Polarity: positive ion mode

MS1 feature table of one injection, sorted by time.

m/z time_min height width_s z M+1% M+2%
445.332 15.78 1.1e2 8 - - -
530.457 15.78 9.9e1 16 - - -
634.621 15.78 9.8e1 4 1 58 -
582.589 15.78 9.3e1 13 - - -
553.554 15.78 8.9e1 6 - - -
610.620 15.78 8.8e1 4 - - -
625.640 15.78 4.1e1 9 - - -
525.401 15.78 3.8e1 4 - - -
402.300 15.78 3.4e1 5 - - -
563.536 15.79 1.1e2 4 - - -
391.290 15.79 7.5e1 19 - - -
385.296 15.79 4.9e1 6 - - -
217.104 15.79 4.4e1 4 - - -
708.496 15.79 3.2e1 5 - - -
558.498 15.80 1.1e2 11 - - -
504.445 15.80 9.4e1 9 - - -
547.502 15.80 9.4e1 5 - - -
491.433 15.80 9.2e1 5 - - -
481.447 15.80 7.6e1 13 - - -
514.435 15.80 6.0e1 6 - - -
407.337 15.80 5.3e1 6 - - -
583.485 15.80 5.3e1 4 - - -
245.882 15.80 4.2e1 13 - - -
528.549 15.80 4.1e1 10 - - -
286.902 15.80 3.9e1 4 - - -
453.795 15.80 3.5e1 4 - - -
565.549 15.80 1.1e2 11 - - -
498.498 15.80 9.3e1 4 - - -
599.514 15.80 8.2e1 6 - - -
397.342 15.80 5.4e1 6 - - -
354.289 15.80 5.4e1 14 - - -
497.387 15.80 3.5e1 4 - - -
617.465 15.80 3.5e1 5 - - -
607.594 15.81 7.9e1 12 - - -
503.433 15.81 6.3e1 4 - - -
760.588 15.81 4.9e1 13 1 58 -
663.471 15.81 4.8e1 7 - - -
533.371 15.81 4.7e1 7 - - -
631.600 15.81 4.1e1 4 - - -
625.540 15.81 4.0e1 5 - - -
